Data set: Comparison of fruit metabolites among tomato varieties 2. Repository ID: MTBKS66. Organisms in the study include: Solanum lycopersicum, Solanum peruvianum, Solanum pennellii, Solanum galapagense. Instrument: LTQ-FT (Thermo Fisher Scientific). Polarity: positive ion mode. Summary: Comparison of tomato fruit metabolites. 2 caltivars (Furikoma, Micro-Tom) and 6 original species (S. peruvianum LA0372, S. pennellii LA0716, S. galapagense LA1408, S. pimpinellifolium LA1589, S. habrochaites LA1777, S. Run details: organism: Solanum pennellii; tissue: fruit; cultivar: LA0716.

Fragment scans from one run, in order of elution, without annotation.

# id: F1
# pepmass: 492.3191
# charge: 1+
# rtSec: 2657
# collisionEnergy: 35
182.0253/17.94%
205.0330/10.77%
248.7531/10.41%
269.2167/16.25%
270.2243/18.69%
270.8710/17.40%
321.1558/15.12%
322.7059/28.54%
339.0932/17.21%
352.3475/100.00%
381.1725/16.19%
400.2731/15.50%
410.9584/15.31%
418.2758/13.16%
447.0985/12.32%
448.3219/14.11%
456.9401/85.06%
474.4537/17.79%

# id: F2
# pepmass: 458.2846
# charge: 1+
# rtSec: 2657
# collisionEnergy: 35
154.9240/4.70%
196.9586/55.08%
198.0155/32.69%
215.1291/6.27%
216.1937/3.16%
264.2429/2.63%
266.8324/2.10%
281.0156/3.46%
282.1224/2.77%
285.0706/31.32%
286.2060/46.51%
350.8821/3.96%
351.8977/11.80%
369.3040/26.27%
370.2078/100.00%
440.2752/2.78%

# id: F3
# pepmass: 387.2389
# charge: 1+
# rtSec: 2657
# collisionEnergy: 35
127.1060/18.82%
155.0334/11.38%
197.0241/7.01%
215.1216/56.98%
281.1430/5.36%
299.1941/100.00%
369.1613/85.64%

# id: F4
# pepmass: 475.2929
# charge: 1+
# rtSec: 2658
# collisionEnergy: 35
151.1388/22.07%
195.1269/82.18%
222.2332/75.24%
231.2881/22.57%
297.2119/26.49%
365.1730/34.20%
368.7869/19.82%
370.1110/16.21%
396.1831/26.78%
405.3457/69.38%
415.4007/28.98%
429.0723/36.52%
432.5015/13.54%
443.1017/53.12%
457.1419/41.48%
466.3810/20.06%
467.1494/100.00%
468.2986/26.44%

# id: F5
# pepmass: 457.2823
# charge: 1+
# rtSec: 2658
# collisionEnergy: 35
131.0258/2.77%
155.1521/7.73%
197.0277/74.22%
215.1702/8.33%
266.9999/2.93%
281.2032/6.29%
285.1134/61.72%
350.8802/13.71%
369.1314/100.00%

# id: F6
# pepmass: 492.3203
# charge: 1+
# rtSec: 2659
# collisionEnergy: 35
187.1049/5.35%
285.0649/6.37%
296.2657/4.64%
312.8988/6.90%
319.3395/15.91%
337.1577/5.52%
341.9915/6.99%
342.7191/5.48%
350.8680/67.09%
352.0856/61.43%
352.8289/6.24%
364.2338/5.65%
381.2093/9.62%
411.8614/4.99%
456.8738/100.00%
474.2211/6.49%
475.2694/18.99%
480.3114/4.99%

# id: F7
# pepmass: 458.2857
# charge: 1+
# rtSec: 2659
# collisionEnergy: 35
132.1470/2.23%
156.1960/3.67%
196.9833/48.78%
198.0405/27.15%
215.1670/7.12%
216.0901/5.10%
264.2293/2.06%
267.8419/2.15%
281.0943/5.75%
282.2007/7.48%
285.1246/23.79%
286.1678/49.54%
350.6560/3.31%
351.9549/7.32%
369.1578/27.86%
370.2413/100.00%

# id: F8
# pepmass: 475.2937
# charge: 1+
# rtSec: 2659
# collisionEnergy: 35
147.1716/13.71%
165.9009/11.91%
175.0570/42.55%
180.1445/45.12%
207.2642/100.00%
222.2787/15.26%
236.0845/11.94%
263.1636/49.61%
361.8499/64.01%
388.6606/40.16%
404.6955/15.26%
405.9392/61.57%
411.1998/46.53%
413.3283/23.89%
419.4096/59.96%
429.3557/33.25%
439.2693/30.76%
458.0609/31.15%

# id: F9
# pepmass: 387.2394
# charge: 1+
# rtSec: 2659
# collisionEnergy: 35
127.0303/16.31%
155.1604/9.06%
197.1139/4.01%
215.0735/46.02%
281.0154/5.51%
299.1779/100.00%
369.2483/72.17%

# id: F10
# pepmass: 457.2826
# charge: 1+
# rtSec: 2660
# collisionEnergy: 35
155.0996/8.01%
197.0709/72.51%
215.1707/5.37%
263.2447/2.48%
266.9106/3.57%
280.9844/7.74%
285.0964/60.55%
350.4151/2.53%
351.0735/10.36%
369.1261/100.00%

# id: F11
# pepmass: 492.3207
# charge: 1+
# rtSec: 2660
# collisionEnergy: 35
313.2402/3.78%
350.9731/23.27%
351.9195/15.23%
352.8040/2.43%
369.0453/2.22%
386.9660/2.59%
455.6885/3.71%
456.3693/4.34%
457.0415/100.00%
474.2666/3.47%

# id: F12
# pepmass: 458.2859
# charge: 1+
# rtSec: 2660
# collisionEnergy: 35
155.1411/3.62%
156.1033/2.74%
196.9867/61.23%
197.9992/37.33%
215.1161/6.03%
216.1078/4.46%
267.9858/2.11%
281.0688/8.15%
282.0099/5.54%
285.1378/33.67%
286.2300/52.34%
351.2890/6.75%
352.0133/10.97%
369.0935/24.82%
370.0870/100.00%

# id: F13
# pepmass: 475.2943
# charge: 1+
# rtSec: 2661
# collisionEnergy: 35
150.9944/10.44%
166.1596/10.51%
195.1606/65.09%
221.9682/18.35%
223.1763/67.63%
251.1761/10.05%
269.2382/100.00%
286.2733/42.48%
311.3094/10.97%
339.3818/14.36%
377.4369/12.11%
392.1913/12.60%
419.4543/15.00%
427.4661/23.63%
457.2229/92.19%
458.1243/10.60%
460.7051/53.17%
467.0217/24.15%

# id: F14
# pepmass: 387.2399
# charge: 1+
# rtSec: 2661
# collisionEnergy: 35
127.1323/14.11%
155.0523/11.61%
197.0673/10.19%
215.0530/42.94%
280.8789/5.21%
299.1963/100.00%
369.1847/71.92%

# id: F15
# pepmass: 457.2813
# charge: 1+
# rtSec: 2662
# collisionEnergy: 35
197.0230/73.88%
215.1355/5.52%
281.0829/6.46%
285.0910/63.09%
350.4079/2.12%
351.0468/9.58%
369.1412/100.00%

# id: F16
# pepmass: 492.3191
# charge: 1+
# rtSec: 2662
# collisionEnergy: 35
285.2651/17.07%
310.2732/10.47%
315.2696/13.59%
319.3175/15.95%
339.2677/12.77%
352.2958/100.00%
354.2752/8.44%
359.8952/27.29%
363.1609/9.75%
381.1954/9.31%
400.3204/12.51%
434.9512/16.74%
446.1193/8.03%
456.4901/29.86%
457.3540/22.25%
474.2451/16.05%
475.0760/15.44%
483.2813/10.84%

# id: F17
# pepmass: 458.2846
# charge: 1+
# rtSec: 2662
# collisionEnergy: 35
154.9587/7.08%
156.1514/4.62%
196.9852/66.16%
198.0322/45.87%
215.0967/6.02%
266.9641/3.50%
281.0070/8.35%
282.2401/4.04%
285.0812/32.91%
286.2121/58.59%
351.9123/9.14%
369.3756/42.11%
370.1977/100.00%
427.1208/2.19%

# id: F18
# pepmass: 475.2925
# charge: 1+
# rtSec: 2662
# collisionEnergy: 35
184.9897/20.86%
195.2074/77.34%
207.1741/4.32%
209.1863/5.29%
223.2392/10.98%
308.0341/14.20%
322.6787/10.64%
343.3687/14.67%
344.0851/24.76%
349.2900/9.82%
376.9876/18.05%
401.4948/10.52%
439.4546/9.32%
447.2550/6.26%
457.3116/100.00%
458.0277/11.52%
459.2285/33.08%
466.7831/12.76%

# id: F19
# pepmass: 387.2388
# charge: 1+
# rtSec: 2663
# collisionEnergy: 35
127.1299/10.42%
155.0409/6.87%
196.9494/7.01%
215.1721/47.68%
281.0676/3.93%
299.1734/100.00%
369.1764/64.94%

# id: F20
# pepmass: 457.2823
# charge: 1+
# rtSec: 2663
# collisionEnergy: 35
155.1236/7.13%
197.1182/65.82%
215.0490/5.52%
266.8409/4.28%
280.9506/7.67%
285.1236/63.96%
350.8340/12.61%
369.1136/100.00%

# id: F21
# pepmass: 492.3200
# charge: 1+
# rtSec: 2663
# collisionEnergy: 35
285.0611/3.14%
313.1847/9.33%
351.4193/12.90%
352.2716/8.01%
369.0618/2.44%
372.9579/2.14%
386.8627/2.13%
456.8456/100.00%

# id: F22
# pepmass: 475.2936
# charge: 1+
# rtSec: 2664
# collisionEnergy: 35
195.1497/57.76%
275.2605/14.87%
309.1827/14.79%
339.3632/27.29%
383.3600/24.99%
389.1250/42.72%
411.2469/34.23%
412.0547/24.12%
415.3169/33.03%
419.9011/15.56%
429.7165/14.59%
430.7798/14.79%
444.3930/13.01%
448.1661/15.91%
457.3266/86.47%
458.2704/24.56%
459.4037/12.08%
467.0642/100.00%

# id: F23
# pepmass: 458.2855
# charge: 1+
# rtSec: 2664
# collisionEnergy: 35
197.0677/45.68%
198.1021/27.32%
215.1838/6.00%
282.0073/5.57%
285.1228/26.00%
286.1732/30.86%
352.1165/4.24%
369.1796/14.43%
370.2358/100.00%
427.3482/6.27%
440.2741/2.57%

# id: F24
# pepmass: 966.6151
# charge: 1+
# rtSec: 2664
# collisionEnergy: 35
502.4402/6.27%
521.4788/10.47%
522.4458/19.68%
523.8321/10.99%
674.1835/6.08%
678.5023/6.27%
683.2153/31.13%
684.4510/86.23%
685.2750/80.81%
686.2943/100.00%
740.3328/11.62%
773.9086/11.29%
803.5945/11.29%
804.4805/18.01%
852.4064/32.67%
853.6385/8.91%
862.2953/9.43%
881.0108/20.57%

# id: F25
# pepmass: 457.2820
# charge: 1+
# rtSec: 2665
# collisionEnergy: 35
131.1298/2.48%
155.1892/8.12%
197.0334/74.66%
215.1658/7.37%
267.0046/3.84%
281.0431/8.52%
285.1278/70.90%
299.0562/2.31%
350.8120/11.69%
355.1395/2.18%
369.1614/100.00%
438.8260/2.95%

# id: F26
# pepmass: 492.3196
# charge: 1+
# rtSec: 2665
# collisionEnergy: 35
215.1786/2.52%
227.1147/2.96%
285.1150/6.07%
313.1216/15.78%
320.3314/3.25%
321.7424/3.85%
323.1662/3.32%
350.9617/60.35%
351.9984/66.46%
352.9299/5.37%
369.3888/2.46%
371.1202/2.99%
381.2618/9.31%
387.1091/17.08%
420.0379/2.48%
456.4140/13.04%
457.0746/100.00%
474.3411/13.43%

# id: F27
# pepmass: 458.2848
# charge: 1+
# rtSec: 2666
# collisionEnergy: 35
155.0934/3.65%
156.1861/3.95%
196.9893/49.90%
198.0228/32.45%
216.1404/10.13%
280.9023/3.49%
281.8550/12.04%
285.1443/46.80%
286.1079/39.09%
299.1664/3.90%
316.7683/9.55%
351.7516/7.70%
355.9693/3.82%
369.4050/40.60%
370.2745/100.00%
410.8632/3.74%
427.0833/6.40%
440.4044/10.91%

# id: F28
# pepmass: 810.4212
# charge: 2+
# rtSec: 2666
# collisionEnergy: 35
666.0906/26.49%
679.8347/54.74%
680.4468/45.92%
722.5603/21.84%
723.4128/4.06%
727.8691/6.23%
736.2894/100.00%
736.9621/83.40%
788.1830/37.89%
793.2162/11.75%
801.6817/7.18%
994.4304/6.12%
1065.3928/13.16%
1066.4839/6.82%
1164.4990/26.95%
1165.5271/16.88%
1221.5070/13.96%
1222.5167/7.87%

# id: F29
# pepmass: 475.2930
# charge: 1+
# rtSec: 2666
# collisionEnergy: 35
165.2068/23.93%
253.2720/14.51%
311.2047/17.83%
324.8622/28.69%
333.9316/55.03%
340.3710/15.98%
368.8513/30.79%
389.3573/16.46%
401.1537/19.25%
402.4424/21.02%
415.4069/14.14%
419.1509/19.42%
444.2354/15.41%
445.5139/13.46%
457.1704/75.15%
458.0061/100.00%
459.2135/22.66%
466.9769/20.12%

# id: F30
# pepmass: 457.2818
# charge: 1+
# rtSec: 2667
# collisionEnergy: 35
131.1423/2.36%
155.1481/4.50%
183.0967/3.02%
197.1270/59.13%
215.1998/5.85%
266.9778/2.56%
281.1277/7.90%
285.1606/54.25%
299.1345/2.83%
350.9860/9.44%
355.2168/6.10%
369.1185/100.00%

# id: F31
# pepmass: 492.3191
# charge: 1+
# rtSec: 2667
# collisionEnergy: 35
171.1292/3.03%
219.2659/3.21%
260.8214/2.76%
269.8654/5.08%
285.0218/3.63%
299.2444/5.80%
313.1924/16.55%
321.2321/5.92%
350.6838/36.84%
351.8172/84.47%
352.8308/7.03%
369.1161/3.05%
381.3885/11.47%
387.0494/34.38%
456.3609/23.57%
456.9833/100.00%
464.1977/3.21%
474.5319/9.70%

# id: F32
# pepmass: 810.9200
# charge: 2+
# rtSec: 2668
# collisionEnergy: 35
308.2899/3.03%
666.0604/20.19%
680.0594/60.74%
680.8673/5.63%
722.6219/14.81%
727.9744/5.80%
736.5641/100.00%
737.5167/12.01%
788.1282/23.39%
793.2288/11.32%
801.7173/4.35%
994.4543/4.91%
1065.4697/8.21%
1066.5200/5.16%
1164.5374/19.96%
1165.5247/11.61%
1221.4833/6.88%
1222.5416/4.97%

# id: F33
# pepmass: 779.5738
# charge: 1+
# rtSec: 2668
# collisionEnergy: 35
258.7194/2.48%
283.2425/7.37%
284.0156/2.32%
350.4106/2.77%
387.1868/3.08%
491.5508/7.48%
501.3269/21.92%
502.4798/5.55%
513.9805/2.12%
519.3764/100.00%
520.2405/5.55%
553.4877/5.55%
617.4278/23.44%
667.3909/4.45%
697.2465/4.14%
725.2682/4.76%
735.4111/3.25%
761.3697/17.58%

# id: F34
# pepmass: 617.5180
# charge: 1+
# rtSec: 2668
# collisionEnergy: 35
317.2396/3.73%
331.3863/3.62%
337.3462/6.04%
339.3857/5.80%
431.3367/3.60%
487.5146/4.05%
491.4084/3.99%
505.3589/7.74%
507.5441/5.13%
519.3605/8.09%
525.4844/23.88%
533.4106/10.23%
543.5334/18.98%
547.5031/3.67%
559.5638/3.96%
561.5805/6.14%
581.4305/4.93%
599.5312/100.00%

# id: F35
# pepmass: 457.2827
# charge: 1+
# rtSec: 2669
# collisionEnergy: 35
155.1888/6.22%
183.0275/7.05%
197.0524/78.17%
215.0424/8.26%
266.9982/3.33%
281.1451/6.72%
285.1380/65.92%
299.0982/8.40%
336.7539/2.46%
350.9505/11.10%
355.3491/9.96%
369.2601/100.00%

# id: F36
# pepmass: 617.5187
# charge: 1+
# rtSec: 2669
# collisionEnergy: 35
335.3720/4.43%
337.3340/6.85%
339.3555/6.07%
359.3461/3.63%
373.3538/4.10%
435.3229/4.31%
505.3912/8.17%
507.5737/4.12%
515.4944/3.85%
519.4573/8.64%
525.4136/23.99%
533.3544/9.06%
543.5460/20.90%
547.4859/4.33%
559.4852/4.83%
561.4181/5.60%
581.5237/3.75%
599.4421/100.00%

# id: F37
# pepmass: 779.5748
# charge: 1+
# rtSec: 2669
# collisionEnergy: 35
269.1888/4.11%
283.2692/3.21%
427.2207/4.13%
447.4477/8.80%
459.1687/3.32%
490.6812/45.63%
491.4615/13.21%
501.2026/27.54%
502.4061/8.26%
519.2926/100.00%
520.2782/13.38%
555.3705/3.45%
567.2359/4.38%
599.3889/3.00%
617.5110/29.81%
707.4694/3.61%
761.3210/14.94%
766.1422/3.33%

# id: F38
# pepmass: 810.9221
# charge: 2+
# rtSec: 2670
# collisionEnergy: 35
666.1072/22.06%
679.8090/41.04%
680.4787/39.99%
722.5645/23.51%
727.7636/4.45%
736.3557/100.00%
736.9889/73.88%
788.0847/28.44%
789.0056/4.00%
792.8044/5.51%
793.5616/12.65%
994.4482/5.97%
1065.4907/11.41%
1066.4559/4.21%
1164.5320/26.00%
1165.5515/14.48%
1221.4753/12.09%
1222.5859/6.55%

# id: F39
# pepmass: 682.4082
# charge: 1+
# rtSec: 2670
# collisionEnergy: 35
285.1183/95.90%
383.4275/10.08%
384.3591/3.40%
393.2659/3.87%
397.1174/7.29%
445.2411/2.53%
467.3666/43.31%
468.4783/22.14%
484.3319/28.03%
484.9864/100.00%
486.0886/8.22%
520.0398/6.86%
565.1437/2.72%
663.9191/2.96%

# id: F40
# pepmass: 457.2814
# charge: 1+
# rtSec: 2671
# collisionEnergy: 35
155.1405/6.46%
183.1044/10.15%
197.0981/91.06%
211.1597/3.52%
215.1831/6.26%
267.0392/3.32%
280.9948/9.89%
285.2160/71.09%
299.1434/7.64%
336.9775/5.19%
350.8439/12.76%
355.2268/18.08%
369.1727/100.00%
383.2607/2.80%
440.1740/2.68%

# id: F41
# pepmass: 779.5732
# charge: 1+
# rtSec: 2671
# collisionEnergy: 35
350.4308/5.02%
463.2593/5.00%
490.4901/69.78%
491.4371/9.78%
501.2769/58.45%
502.2972/12.60%
519.3553/100.00%
520.2855/34.01%
553.5883/7.58%
563.1628/5.68%
615.6450/4.21%
617.4053/39.14%
618.0298/4.93%
725.5582/11.67%
732.2115/4.51%
743.3198/8.39%
747.4153/4.09%
761.3636/24.44%

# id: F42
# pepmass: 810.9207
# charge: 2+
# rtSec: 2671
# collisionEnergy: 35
666.1108/11.66%
671.2347/2.98%
680.0684/48.73%
680.9151/5.33%
722.6117/14.71%
728.1434/3.61%
736.5684/100.00%
737.3741/12.42%
788.0384/14.21%
788.9687/3.66%
793.1321/8.86%
793.9549/3.80%
994.4333/4.46%
1065.4844/5.74%
1164.4131/13.42%
1165.5013/10.61%
1221.6044/5.84%
1222.5767/3.92%

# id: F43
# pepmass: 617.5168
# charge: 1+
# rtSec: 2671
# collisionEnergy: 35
335.3537/4.97%
337.2420/6.43%
339.3055/5.56%
363.4266/3.62%
417.2227/3.19%
491.5476/3.83%
501.4844/4.28%
505.4620/7.78%
507.2573/3.86%
515.4350/3.89%
519.4053/9.33%
525.4787/26.15%
533.4465/7.15%
543.4305/17.76%
547.5432/3.59%
561.4224/4.54%
581.4913/4.33%
599.5517/100.00%

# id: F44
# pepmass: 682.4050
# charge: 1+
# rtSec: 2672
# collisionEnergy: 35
285.1583/69.97%
383.3225/17.68%
384.4355/3.23%
393.4127/5.02%
394.3422/2.90%
397.1846/6.28%
401.1176/2.07%
445.1857/3.07%
467.4481/67.97%
468.4444/28.64%
484.2241/26.20%
484.9802/100.00%
486.2092/5.92%
507.8691/2.02%
565.2481/2.27%
664.0613/2.74%

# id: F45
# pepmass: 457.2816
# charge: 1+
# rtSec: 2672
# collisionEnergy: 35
155.0241/5.33%
183.0367/8.61%
197.0391/84.52%
201.1680/4.00%
215.1004/6.08%
239.1127/2.39%
266.7901/4.01%
275.2840/3.03%
280.8689/11.43%
285.1820/80.37%
299.0019/17.61%
336.9341/4.55%
350.9411/12.56%
355.2388/28.74%
369.1633/100.00%
383.3857/4.49%
439.1880/4.23%
440.2942/2.47%

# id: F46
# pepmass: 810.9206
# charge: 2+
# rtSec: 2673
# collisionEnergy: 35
665.8558/10.68%
666.6600/4.86%
680.0388/53.81%
680.8760/5.97%
722.4197/8.46%
723.0851/6.17%
727.6410/8.56%
736.5337/100.00%
737.4307/12.94%
788.0612/15.64%
793.1455/8.56%
793.9179/4.18%
994.3611/4.23%
1065.4812/9.08%
1164.4940/15.10%
1165.5991/12.01%
1221.5388/6.40%
1222.4912/5.09%

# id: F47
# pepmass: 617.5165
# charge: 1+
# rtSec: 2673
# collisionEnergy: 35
261.0960/5.37%
263.3115/4.45%
335.3687/4.05%
337.3195/10.02%
339.3475/6.72%
417.4624/4.15%
427.4963/3.87%
491.4531/6.20%
505.4150/12.63%
507.3562/4.45%
519.4475/8.54%
525.5390/25.54%
533.3875/11.30%
543.4714/24.52%
547.4091/5.87%
561.4474/7.62%
581.5447/6.04%
599.3875/100.00%

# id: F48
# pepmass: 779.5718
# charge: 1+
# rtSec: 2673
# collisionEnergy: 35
262.9316/2.95%
283.3315/6.49%
321.1871/2.87%
359.7511/6.57%
441.4698/3.05%
491.2928/25.22%
501.3503/53.61%
519.3118/100.00%
520.2667/23.65%
553.5389/5.56%
600.2059/4.26%
617.3657/19.35%
645.1002/4.97%
659.7344/3.20%
662.4709/3.26%
697.3959/6.00%
703.4525/6.94%
761.5352/10.97%

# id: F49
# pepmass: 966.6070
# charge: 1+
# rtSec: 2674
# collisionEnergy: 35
521.3897/7.28%
522.5233/7.19%
571.1941/6.16%
642.4428/9.64%
683.3890/39.18%
684.3769/100.00%
685.4019/93.65%
686.3171/61.91%
687.2626/8.48%
729.3787/11.18%
748.1211/6.57%
773.5580/5.31%
802.5613/5.10%
803.7886/21.74%
852.5331/17.80%
862.2501/9.53%
863.5489/9.11%
880.5830/7.26%

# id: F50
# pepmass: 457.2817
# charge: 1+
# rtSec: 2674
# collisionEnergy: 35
183.1150/10.15%
197.0533/100.00%
215.1715/6.56%
263.2480/2.09%
267.0315/4.14%
285.0847/46.51%
299.1564/23.06%
337.0075/2.37%
350.8462/10.47%
355.2154/38.18%
369.1665/89.21%

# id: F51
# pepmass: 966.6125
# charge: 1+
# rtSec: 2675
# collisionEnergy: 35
522.1052/13.64%
523.3746/12.32%
524.2491/9.30%
588.8817/10.03%
593.3577/13.18%
683.3970/42.75%
684.2370/81.35%
685.1542/100.00%
686.3064/96.88%
687.1978/12.23%
725.4556/14.92%
740.5915/17.94%
804.5651/31.81%
852.5241/21.69%
862.5496/9.21%
880.3480/17.14%
881.4748/19.64%
917.9940/10.70%

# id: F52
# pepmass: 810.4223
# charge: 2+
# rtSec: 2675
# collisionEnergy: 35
666.0463/19.71%
680.0453/69.87%
680.9288/7.68%
722.5787/16.76%
727.8414/6.08%
736.3864/100.00%
737.0068/63.62%
788.0429/22.97%
788.9930/3.62%
793.3894/18.58%
801.6813/3.45%
994.4161/5.47%
1065.4470/7.45%
1066.4987/5.06%
1164.4819/25.32%
1165.5149/13.48%
1221.4078/8.59%
1222.5459/6.67%

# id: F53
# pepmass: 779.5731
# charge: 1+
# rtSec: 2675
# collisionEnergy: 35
243.2699/3.31%
259.8875/5.45%
269.7982/3.71%
481.0657/3.69%
490.7112/45.97%
501.3136/45.12%
502.3214/16.19%
519.2480/100.00%
520.2274/12.62%
531.3961/3.44%
548.7210/8.66%
617.3274/49.29%
641.3856/3.81%
693.7000/4.03%
707.5960/6.56%
725.9628/4.74%
743.5360/10.65%
761.2935/15.83%

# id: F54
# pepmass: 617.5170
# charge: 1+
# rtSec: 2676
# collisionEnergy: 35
335.3395/5.18%
337.3355/10.21%
339.2686/7.84%
353.2922/3.52%
387.4488/3.98%
491.4114/5.75%
501.2462/3.59%
505.5197/9.17%
507.5394/5.52%
519.5027/8.86%
525.5157/24.01%
533.4919/9.90%
543.5670/16.92%
547.4247/5.95%
559.4096/3.73%
561.6105/6.59%
581.5226/4.65%
599.4139/100.00%

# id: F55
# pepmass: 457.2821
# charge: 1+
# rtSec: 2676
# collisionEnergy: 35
155.1286/5.76%
183.0508/5.30%
197.0895/100.00%
211.0905/3.77%
215.1144/8.29%
267.1682/5.61%
281.0970/9.62%
285.2334/51.42%
299.0754/32.52%
336.8053/6.13%
350.9123/9.69%
355.1483/42.77%
369.1932/94.73%

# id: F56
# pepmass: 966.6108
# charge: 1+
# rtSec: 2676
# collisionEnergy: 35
309.1165/4.68%
492.2610/8.67%
497.3600/4.24%
521.5381/5.99%
522.4536/14.59%
592.5452/11.69%
642.1122/5.29%
683.3394/69.68%
684.3015/74.17%
685.3525/100.00%
686.4540/84.18%
752.6552/6.68%
804.8008/5.10%
852.6019/21.86%
853.3731/21.73%
879.8346/4.69%
932.2488/4.33%
947.9937/10.03%

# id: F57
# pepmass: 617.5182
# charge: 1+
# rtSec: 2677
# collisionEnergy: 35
303.3755/3.51%
317.3145/3.50%
335.3201/4.05%
337.3169/7.20%
339.2330/5.96%
387.3749/3.14%
431.5184/3.20%
491.4367/5.00%
505.4950/10.42%
507.4918/5.22%
519.5369/10.08%
525.3838/27.29%
533.3931/7.47%
543.5067/17.61%
547.5617/3.61%
561.5444/4.90%
581.5783/3.81%
599.4923/100.00%

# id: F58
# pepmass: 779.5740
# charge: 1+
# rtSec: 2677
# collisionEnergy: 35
284.1725/4.86%
339.0812/4.53%
350.2790/15.98%
407.4351/5.06%
453.6535/4.11%
463.3044/4.69%
490.7620/75.15%
491.4059/5.56%
501.1407/44.26%
519.3794/100.00%
520.4521/13.73%
617.3848/33.96%
659.5224/4.67%
666.1130/5.33%
693.9291/4.68%
725.4659/7.85%
743.3810/16.16%
761.2048/20.78%

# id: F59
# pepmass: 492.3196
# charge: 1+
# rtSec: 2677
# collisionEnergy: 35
171.0428/2.73%
197.0060/2.44%
215.1718/3.41%
299.2263/100.00%
319.3084/2.62%
320.1907/3.48%
348.1983/2.20%
352.3330/12.52%
355.3003/4.78%
369.2050/5.41%
370.9558/4.14%
373.0111/11.22%
387.0094/46.92%
456.1877/17.70%
456.9802/90.04%
474.5798/2.97%

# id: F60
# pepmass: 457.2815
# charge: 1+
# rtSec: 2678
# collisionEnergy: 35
131.1303/2.36%
155.0935/3.24%
183.0927/2.50%
197.0316/87.55%
211.0130/4.46%
215.1295/10.99%
267.0836/9.64%
280.8051/9.36%
285.1269/54.39%
299.2493/31.59%
336.9192/7.75%
351.1136/5.47%
355.1589/44.73%
369.1963/100.00%
439.0525/2.47%

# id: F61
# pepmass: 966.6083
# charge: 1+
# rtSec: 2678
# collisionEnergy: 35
521.2448/6.76%
523.4067/9.36%
592.7145/11.52%
593.6970/9.76%
596.9995/9.38%
683.4417/16.42%
684.3476/93.90%
685.4241/76.76%
686.4326/100.00%
723.4313/6.71%
764.4291/6.71%
804.7203/10.80%
852.5980/19.82%
853.6024/10.91%
854.4948/7.70%
880.5129/28.17%
881.3870/6.32%
949.2097/5.62%

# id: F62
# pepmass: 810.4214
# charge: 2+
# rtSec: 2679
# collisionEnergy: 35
666.0974/14.42%
680.0390/50.24%
680.9907/3.88%
722.5957/11.83%
727.6166/3.93%
736.5751/100.00%
737.4345/8.64%
788.2584/21.04%
793.1902/17.61%
793.9456/2.80%
801.6811/3.78%
994.4792/4.82%
1065.4601/6.49%
1066.5753/3.47%
1164.5504/17.05%
1165.5684/10.03%
1221.5443/7.34%
1222.4833/3.50%

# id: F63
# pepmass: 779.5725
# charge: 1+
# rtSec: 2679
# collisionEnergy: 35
285.2451/11.06%
333.8297/9.44%
464.2025/12.79%
490.2582/26.61%
491.0640/70.02%
501.2243/80.47%
502.2567/35.74%
519.3369/53.08%
520.4042/27.56%
521.3095/15.95%
542.9962/11.88%
617.6199/100.00%
667.7408/8.61%
681.3607/8.19%
697.3235/19.13%
743.3948/30.81%
760.8922/28.39%
761.5927/17.87%

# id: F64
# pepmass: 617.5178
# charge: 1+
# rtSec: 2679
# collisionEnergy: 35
261.2249/3.76%
317.2614/5.48%
335.3135/6.14%
337.3405/7.18%
339.3962/6.41%
373.3563/3.82%
417.2364/4.02%
491.2822/3.74%
505.4926/9.46%
507.5026/5.61%
519.4174/11.52%
525.4420/27.51%
533.4802/10.20%
543.4966/15.97%
547.4453/4.68%
561.3007/4.09%
581.6412/4.13%
599.4965/100.00%

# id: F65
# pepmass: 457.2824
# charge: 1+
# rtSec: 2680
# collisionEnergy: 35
155.1420/5.54%
196.9790/75.49%
210.9860/3.98%
215.0856/7.97%
267.0569/3.67%
281.1394/3.44%
285.1684/46.56%
299.0764/33.30%
313.0608/3.23%
336.7263/5.94%
350.7454/7.67%
355.1829/41.80%
369.1232/100.00%

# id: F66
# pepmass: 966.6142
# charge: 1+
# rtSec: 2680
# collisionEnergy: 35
348.0965/9.77%
350.2635/10.19%
405.3045/9.84%
522.2965/17.97%
577.0743/9.22%
683.2228/42.50%
684.3266/92.29%
685.3558/100.00%
686.2391/94.82%
749.4893/19.52%
853.5940/9.83%
862.8690/11.34%
874.5817/13.13%
880.4239/11.85%
881.6119/12.07%
887.4799/9.16%
947.8692/8.46%
948.5851/8.37%

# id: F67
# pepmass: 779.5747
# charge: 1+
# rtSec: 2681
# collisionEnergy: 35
286.6904/6.65%
350.2431/6.68%
350.9097/5.29%
463.2319/15.14%
490.4707/73.19%
491.4092/12.79%
500.5871/20.24%
501.2757/100.00%
502.4410/17.25%
519.3807/37.13%
520.4550/13.51%
617.5922/45.51%
635.6666/6.41%
697.3063/5.96%
725.8265/11.80%
727.7811/11.93%
743.3289/10.76%
761.4517/18.98%

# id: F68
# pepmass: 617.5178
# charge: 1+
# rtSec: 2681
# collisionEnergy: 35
261.2469/3.42%
317.3508/3.20%
335.3235/4.82%
337.4144/7.15%
339.3854/5.46%
359.4427/3.52%
373.3342/3.39%
491.4510/6.27%
501.4033/3.19%
505.4576/7.60%
507.5220/4.83%
519.5110/9.69%
525.4379/24.04%
533.4446/9.05%
543.5056/19.29%
547.4834/3.76%
561.5193/3.57%
599.4210/100.00%

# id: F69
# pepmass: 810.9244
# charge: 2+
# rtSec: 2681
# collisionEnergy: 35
456.2529/2.74%
666.0375/14.18%
680.0640/54.39%
680.9274/4.53%
722.5855/10.16%
727.6578/3.99%
736.5762/100.00%
737.4346/7.59%
788.0994/17.69%
793.2032/15.87%
793.8978/3.37%
994.4053/4.27%
1065.4618/6.62%
1164.4928/16.80%
1165.5229/9.39%
1166.6344/2.80%
1221.4873/5.43%
1222.4724/5.27%

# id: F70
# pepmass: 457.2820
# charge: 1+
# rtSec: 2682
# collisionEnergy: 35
131.0718/3.23%
197.1034/63.82%
210.9795/2.66%
215.0925/4.29%
267.0149/4.83%
281.0803/6.48%
285.0576/49.88%
299.1728/19.35%
336.9077/5.16%
350.8932/9.08%
355.1414/30.66%
369.1495/100.00%
438.2798/2.37%
438.9945/2.07%

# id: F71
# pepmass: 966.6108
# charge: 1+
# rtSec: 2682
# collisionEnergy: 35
405.2660/7.70%
406.3353/8.35%
522.0383/4.83%
592.6256/6.04%
683.5560/28.12%
684.4714/55.47%
685.6019/100.00%
686.4496/73.39%
749.4113/8.93%
803.3618/8.59%
804.6088/12.23%
805.4578/7.68%
852.5721/9.72%
853.8791/5.12%
855.3664/7.20%
880.2076/6.54%
937.0043/5.09%
949.2326/5.59%

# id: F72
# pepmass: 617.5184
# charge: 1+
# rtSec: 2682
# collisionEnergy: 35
317.3189/5.73%
335.4113/3.25%
337.2668/5.01%
339.3853/6.68%
345.3092/3.19%
363.4356/3.43%
491.3040/7.46%
505.4226/7.92%
507.5206/6.27%
515.4297/3.46%
519.4787/12.60%
525.4185/23.11%
533.4357/9.87%
543.4535/19.47%
547.5912/3.26%
561.3856/6.02%
581.5177/4.43%
599.4001/100.00%

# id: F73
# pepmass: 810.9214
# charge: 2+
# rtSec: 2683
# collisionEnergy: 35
308.1967/4.86%
666.0317/24.49%
680.0328/77.54%
681.0413/5.25%
722.3815/10.65%
723.0071/9.49%
727.7394/7.04%
736.3133/100.00%
736.9261/79.54%
788.1035/31.93%
793.3604/35.96%
994.3635/6.35%
1065.4272/12.45%
1066.4260/7.89%
1164.4834/30.03%
1165.5295/16.21%
1221.5090/11.28%
1222.4960/7.46%

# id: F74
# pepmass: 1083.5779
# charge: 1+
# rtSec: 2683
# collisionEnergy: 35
419.2682/35.16%
485.3908/49.24%
496.2719/49.46%
497.3812/31.47%
599.0231/43.63%
647.4702/42.16%
700.1919/60.11%
727.4381/78.56%
775.2141/84.47%
780.5618/32.96%
873.4166/34.57%
881.5702/63.96%
966.5752/54.79%
994.1062/59.33%
1012.4778/35.74%
1013.2864/41.80%
1055.5464/100.00%
1056.7563/94.09%
